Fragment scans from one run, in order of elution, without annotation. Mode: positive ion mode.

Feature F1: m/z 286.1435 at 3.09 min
# m/z (Th),Relative
107.050,1.000
108.052,0.086
115.055,0.135
131.049,0.097
135.043,0.085
137.062,0.099
143.049,0.252
145.064,0.091
175.076,0.188
194.072,0.129
201.054,0.102
209.094,0.221
237.088,0.371
269.116,0.303

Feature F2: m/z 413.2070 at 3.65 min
# m/z (Th),Relative
145.027,0.242
149.024,0.047
177.055,1.000
178.057,0.126
204.063,0.042
328.115,0.154

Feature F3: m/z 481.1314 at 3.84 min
# m/z (Th),Relative
135.043,0.353
345.089,0.070
419.136,0.147
420.135,0.053
421.113,0.086
481.130,1.000

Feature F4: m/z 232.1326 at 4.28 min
# m/z (Th),Relative
103.055,0.456
104.058,0.030
131.050,1.000
132.051,0.100
232.136,0.071

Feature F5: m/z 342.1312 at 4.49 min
# m/z (Th),Relative
117.034,0.132
119.049,0.059
137.057,0.127
145.029,0.840
149.060,0.166
151.076,0.214
177.014,0.050
177.054,1.000
183.042,0.050
265.085,0.044
342.132,0.943

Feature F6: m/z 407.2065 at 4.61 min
# m/z (Th),Relative
133.065,0.061
137.060,1.000
138.065,0.112
148.047,0.051
166.060,0.095
171.082,0.057
176.084,0.050
181.085,0.800
182.091,0.101
189.094,0.062
193.080,0.068
207.103,0.050
221.117,0.051
356.156,0.087

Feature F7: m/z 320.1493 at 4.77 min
# m/z (Th),Relative
69.072,0.038
103.054,0.048
112.076,1.000
113.080,0.063
131.049,0.158
159.043,0.039
161.061,0.120
189.054,0.090
194.116,0.062
199.040,0.738
200.040,0.066
236.128,0.039
256.134,0.037
284.126,0.168

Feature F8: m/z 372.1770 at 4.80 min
# m/z (Th),Relative
135.045,0.134
167.070,0.049
354.169,0.205
355.166,0.053
372.176,1.000

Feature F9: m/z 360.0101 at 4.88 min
# m/z (Th),Relative
122.034,0.068
131.049,0.154
133.060,0.065
135.044,1.000
136.047,0.114
137.060,0.638
147.044,0.080
149.023,0.090
161.058,0.092
163.075,0.173
187.038,0.072
189.053,0.185
274.136,0.079
302.138,0.174

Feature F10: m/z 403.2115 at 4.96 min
# m/z (Th),Relative
135.046,0.053
151.075,1.000
152.076,0.075
165.085,0.037
166.063,0.073
177.089,0.096
181.085,0.516
182.087,0.050
189.092,0.051
203.107,0.050
217.124,0.073
354.180,0.055
370.180,0.119
385.200,0.037

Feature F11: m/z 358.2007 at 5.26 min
# m/z (Th),Relative
86.097,0.044
112.077,0.051
135.044,0.495
136.046,0.041
146.074,0.035
149.023,0.073
150.030,0.105
151.075,0.275
165.054,1.000
165.087,0.037
166.057,0.076
177.090,0.060
187.077,0.024
215.070,0.029

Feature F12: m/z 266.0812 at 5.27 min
# m/z (Th),Relative
135.042,0.038
151.075,0.115
167.073,0.081
195.068,0.134
223.071,0.047
251.056,1.000
252.060,0.115
266.083,0.384

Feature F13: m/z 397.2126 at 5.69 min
# m/z (Th),Relative
138.092,0.092
145.028,0.103
163.039,0.047
175.039,1.000
176.042,0.124
312.124,0.145
313.125,0.027

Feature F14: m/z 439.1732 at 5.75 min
# m/z (Th),Relative
112.073,0.044
139.095,0.037
241.050,0.102
243.150,0.145
244.150,0.122
268.061,0.155
326.137,0.051
351.135,0.147
354.131,0.172
355.137,0.061
436.134,0.037
436.194,1.000
437.194,0.267
439.171,0.072

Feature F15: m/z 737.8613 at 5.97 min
# m/z (Th),Relative
288.157,0.122
289.160,0.034
300.158,0.168
307.133,1.000
308.135,0.138
310.140,0.083
332.116,0.066
350.129,0.216
351.134,0.037
368.151,0.259
450.709,0.210
451.213,0.229
451.715,0.069
453.235,0.113

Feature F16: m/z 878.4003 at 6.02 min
# m/z (Th),Relative
308.126,1.000
309.129,0.189
326.136,0.172
327.139,0.033
447.686,0.061
448.188,0.034
456.691,0.257
457.193,0.157
457.694,0.051
590.254,0.109
590.756,0.097
591.257,0.041
593.263,0.037

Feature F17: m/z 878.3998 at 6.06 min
# m/z (Th),Relative
308.126,1.000
309.129,0.186
310.132,0.021
326.136,0.163
327.140,0.031
456.691,0.063
457.193,0.035
590.254,0.020
593.263,0.030

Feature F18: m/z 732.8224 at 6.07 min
# m/z (Th),Relative
286.146,0.077
298.145,0.083
305.117,0.151
314.122,0.137
323.128,0.056
348.112,0.113
447.685,1.000
448.188,0.556
448.690,0.194
449.185,0.050
456.691,0.636
457.193,0.323
457.691,0.098
590.751,0.064

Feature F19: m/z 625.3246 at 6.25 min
# m/z (Th),Relative
324.157,0.133
325.160,0.060
393.970,0.024
475.993,0.024
477.989,0.046
540.006,0.113
558.018,0.039
622.029,1.000
623.032,0.276

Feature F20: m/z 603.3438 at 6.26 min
# m/z (Th),Relative
98.062,0.143
112.079,0.106
135.044,0.171
201.055,0.271
227.068,0.384
228.075,0.224
284.128,0.298
298.145,0.546
299.146,0.522
302.175,0.789
303.176,0.240
308.122,0.151
320.126,1.000
321.132,0.147

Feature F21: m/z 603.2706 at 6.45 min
# m/z (Th),Relative
112.076,0.236
135.044,0.139
201.055,1.000
202.058,0.096
241.050,0.170
255.062,0.094
284.127,0.961
285.130,0.193
286.145,0.225
302.139,0.443
303.140,0.112
500.176,0.193
501.176,0.102
603.277,0.136

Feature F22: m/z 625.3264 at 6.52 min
# m/z (Th),Relative
112.076,0.113
161.060,0.021
164.107,0.021
169.065,0.052
197.059,0.034
199.075,0.056
227.070,0.510
228.073,0.077
312.159,1.000
313.162,0.225
314.169,0.047

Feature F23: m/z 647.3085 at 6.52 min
# m/z (Th),Relative
334.141,1.000
335.144,0.189
336.155,0.100
337.160,0.021
352.151,0.098
353.155,0.021

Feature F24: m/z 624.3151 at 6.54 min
# m/z (Th),Relative
112.076,0.123
161.059,0.020
164.107,0.021
169.064,0.058
197.059,0.035
199.075,0.061
227.070,0.524
228.073,0.074
312.159,1.000
313.162,0.213
314.165,0.029
622.029,0.028

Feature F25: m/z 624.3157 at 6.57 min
# m/z (Th),Relative
112.076,0.104
169.065,0.053
197.059,0.036
199.075,0.058
227.070,0.553
228.073,0.079
312.159,1.000
313.163,0.194
314.166,0.026
622.029,0.122

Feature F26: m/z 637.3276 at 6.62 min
# m/z (Th),Relative
98.061,0.032
112.076,0.188
131.049,0.036
161.060,0.074
164.107,0.039
165.115,0.183
169.065,0.049
199.075,0.051
227.070,0.401
228.073,0.060
312.159,0.695
313.163,0.156
326.175,1.000
327.178,0.232

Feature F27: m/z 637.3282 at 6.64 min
# m/z (Th),Relative
98.061,0.034
112.076,0.108
131.050,0.033
161.060,0.074
164.107,0.027
165.115,0.195
199.075,0.033
227.070,0.233
228.074,0.049
312.160,0.375
313.164,0.081
316.191,0.041
326.175,1.000
327.179,0.164

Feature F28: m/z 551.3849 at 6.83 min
# m/z (Th),Relative
131.050,0.142
135.046,0.030
161.060,0.259
167.130,0.074
168.137,0.023
201.055,0.024
224.201,1.000
225.203,0.160
227.107,0.025
328.191,0.513
329.193,0.121

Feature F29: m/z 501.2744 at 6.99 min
# m/z (Th),Relative
112.076,0.545
135.044,0.100
192.104,0.082
201.057,0.090
211.074,0.118
266.153,0.105
275.105,0.153
303.101,0.267
331.096,0.105
349.106,0.181
388.190,0.756
389.191,0.260
416.184,1.000
417.191,0.328

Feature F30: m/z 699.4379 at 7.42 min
# m/z (Th),Relative
86.098,0.024
135.045,0.108
135.117,0.025
222.186,0.031
255.137,0.036
344.222,1.000
345.226,0.245
346.229,0.031
356.223,0.155
357.226,0.049
599.504,0.028

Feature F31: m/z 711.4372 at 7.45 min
# m/z (Th),Relative
135.045,0.054
135.117,0.059
255.140,0.036
272.201,0.037
308.128,0.129
309.128,0.167
356.222,1.000
357.224,0.244
358.229,0.025
366.202,0.061
458.229,0.116
459.238,0.082
460.234,0.033
599.509,0.043

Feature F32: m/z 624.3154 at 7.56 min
# m/z (Th),Relative
475.994,0.023
477.989,0.039
540.006,0.106
558.017,0.038
622.030,1.000

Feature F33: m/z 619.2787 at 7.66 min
# m/z (Th),Relative
227.070,0.061
308.126,0.062
312.159,0.081
334.142,0.145
393.968,0.085
413.977,0.057
415.971,0.065
455.989,0.079
475.994,0.092
477.989,0.202
540.007,0.544
541.008,0.045
558.017,0.168
619.278,1.000

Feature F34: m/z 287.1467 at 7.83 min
# m/z (Th),Relative
112.077,0.037
115.054,0.219
135.044,0.471
136.048,0.057
138.091,0.046
143.049,0.249
144.053,0.026
151.097,0.044
159.046,0.063
171.043,0.232
173.060,0.068
201.055,1.000
202.058,0.158
287.148,0.030

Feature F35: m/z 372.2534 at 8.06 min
# m/z (Th),Relative
84.082,0.023
86.098,0.084
98.097,0.046
112.077,0.115
135.044,1.000
136.048,0.088
154.124,0.031
168.137,0.025
250.217,0.068
372.254,0.507

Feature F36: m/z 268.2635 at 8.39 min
# m/z (Th),Relative
86.098,0.113
112.075,0.011
142.123,0.018
156.142,0.029
268.263,1.000

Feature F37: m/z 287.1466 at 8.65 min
# m/z (Th),Relative
115.056,0.167
135.044,0.413
136.049,0.059
138.094,0.052
143.049,0.224
151.097,0.043
159.040,0.054
171.043,0.216
172.049,0.039
173.060,0.099
200.999,0.030
201.055,1.000
202.056,0.121
229.236,0.028

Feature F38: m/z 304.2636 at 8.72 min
# m/z (Th),Relative
107.051,0.495
108.053,0.055
112.076,0.267
138.087,0.046
151.101,0.288
152.101,0.054
219.172,0.052
276.266,0.048
304.264,1.000

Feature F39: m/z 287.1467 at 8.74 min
# m/z (Th),Relative
115.054,0.237
134.096,0.032
135.044,0.507
136.050,0.060
138.091,0.070
143.049,0.329
151.099,0.055
159.044,0.049
171.044,0.220
173.060,0.112
201.055,1.000
202.056,0.164
203.063,0.034
287.147,0.045

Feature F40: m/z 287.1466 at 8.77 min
# m/z (Th),Relative
115.055,0.178
135.016,0.023
135.044,0.481
136.048,0.047
138.091,0.045
143.048,0.241
144.050,0.043
151.100,0.043
159.046,0.046
171.044,0.163
173.059,0.038
201.054,1.000
202.058,0.103
287.150,0.047

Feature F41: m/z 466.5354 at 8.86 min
# m/z (Th),Relative
214.246,0.013
466.536,1.000

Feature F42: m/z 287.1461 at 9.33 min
# m/z (Th),Relative
112.077,0.026
115.055,0.193
135.044,0.405
136.046,0.031
138.091,0.048
143.049,0.239
151.100,0.039
159.046,0.042
171.044,0.184
172.045,0.038
173.059,0.103
201.055,1.000
202.059,0.161
287.146,0.036

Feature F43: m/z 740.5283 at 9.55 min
# m/z (Th),Relative
164.007,0.043
306.279,1.000
307.283,0.222
308.290,0.045
337.274,0.105
338.281,0.031
461.203,0.101
575.502,0.032
597.488,0.058
598.488,0.029
599.504,0.087
601.519,0.048
603.534,0.054
738.510,0.032

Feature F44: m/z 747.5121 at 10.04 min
# m/z (Th),Relative
148.996,0.270
184.076,0.074
239.237,0.069
313.272,0.105
466.540,0.102
573.487,0.105
575.505,1.000
576.505,0.367
577.511,0.116
599.510,0.072
603.540,0.104
604.530,0.068
621.485,0.123
622.489,0.086

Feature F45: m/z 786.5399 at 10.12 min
# m/z (Th),Relative
175.132,0.021
184.073,1.000
185.078,0.055
575.500,0.021
599.501,0.062
600.502,0.024
601.511,0.024
784.593,0.104
786.538,0.632

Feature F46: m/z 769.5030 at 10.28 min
# m/z (Th),Relative
148.999,0.023
184.074,0.318
195.003,1.000
196.003,0.055
239.238,0.022
575.506,0.145
576.510,0.076
577.512,0.038
597.487,0.079
598.488,0.064
599.498,0.033
629.552,0.054
767.467,0.067
769.496,0.314

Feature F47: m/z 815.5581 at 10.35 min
# m/z (Th),Relative
184.073,0.300
186.122,0.043
447.292,0.067
505.334,0.071
521.141,0.039
563.379,0.048
573.485,0.047
575.507,0.059
599.509,0.061
600.509,0.063
631.575,0.038
687.631,0.042
737.499,0.043
815.558,1.000

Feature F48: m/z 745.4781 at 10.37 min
# m/z (Th),Relative
148.998,1.000
467.254,0.100
575.502,0.929
576.507,0.319
597.488,0.210
599.502,0.231
600.504,0.102
603.535,0.191
619.471,0.522
620.471,0.271
621.485,0.236
742.440,0.157
743.462,0.254
745.475,0.585

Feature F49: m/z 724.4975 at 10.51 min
# m/z (Th),Relative
135.118,0.091
148.997,0.431
335.259,0.116
337.273,0.142
573.489,0.161
595.471,0.331
596.474,0.149
597.487,1.000
598.491,0.378
599.499,0.298
600.511,0.097
623.494,0.088
721.477,0.381
722.480,0.152

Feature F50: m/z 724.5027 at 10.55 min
# m/z (Th),Relative
148.997,0.464
183.042,0.122
335.257,0.098
337.275,0.131
573.491,0.179
595.471,0.328
596.471,0.103
597.486,1.000
598.491,0.286
599.502,0.417
600.503,0.134
601.516,0.107
721.480,0.357
722.487,0.175

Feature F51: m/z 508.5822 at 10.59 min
# m/z (Th),Relative
256.303,0.032
460.452,0.037
506.498,0.028
506.542,0.058
508.583,1.000

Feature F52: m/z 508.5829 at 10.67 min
# m/z (Th),Relative
203.060,0.036
506.533,0.114
508.581,1.000

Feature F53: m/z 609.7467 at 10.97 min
# m/z (Th),Relative
467.822,0.039
609.749,1.000

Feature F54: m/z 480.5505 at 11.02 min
# m/z (Th),Relative
478.538,0.025
480.551,1.000

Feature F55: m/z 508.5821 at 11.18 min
# m/z (Th),Relative
226.220,0.014
253.266,0.038
254.248,0.184
255.251,0.043
270.320,0.026
271.273,0.037
281.297,0.019
282.278,0.162
283.277,0.023
299.306,0.024
310.308,0.029
506.532,0.091
508.581,1.000

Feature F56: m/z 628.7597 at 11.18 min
# m/z (Th),Relative
157.099,0.033
380.246,0.047
389.256,0.039
409.269,0.029
409.777,0.042
467.308,0.036
505.344,0.032
563.385,0.049
621.412,0.039
625.312,0.036
626.400,0.031
628.761,1.000

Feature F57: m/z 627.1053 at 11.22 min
# m/z (Th),Relative
117.093,0.063
389.257,0.130
438.295,0.087
447.288,0.111
457.988,0.070
467.322,0.060
467.802,0.069
496.331,0.103
505.337,0.057
621.417,0.082
623.031,0.103
624.033,1.000
625.039,0.176

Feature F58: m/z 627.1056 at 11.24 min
# m/z (Th),Relative
409.268,0.151
438.280,0.092
438.794,0.098
447.291,0.105
505.339,0.132
623.025,0.123
624.031,1.000
624.369,0.101
625.014,0.092
625.392,0.131

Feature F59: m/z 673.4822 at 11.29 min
# m/z (Th),Relative
81.071,0.040
95.085,0.030
109.104,0.049
123.118,0.065
155.011,0.083
239.237,0.113
245.226,0.040
263.235,0.097
313.276,0.078
314.269,0.030
337.273,0.041
575.502,1.000
576.506,0.470
577.515,0.090

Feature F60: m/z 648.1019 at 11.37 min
# m/z (Th),Relative
389.258,0.038
505.334,0.050
525.347,0.046
549.484,0.054
563.374,0.047
648.105,1.000

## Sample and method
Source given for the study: food metagenome
Instrument: maXis
Extract: ethanol
Method: dilution 5x
Dataset: GFOP - Food - Plate16 fruit/veg
Tags: Global FoodOmics, GFOP, food, fruit, vegetable, metabolome
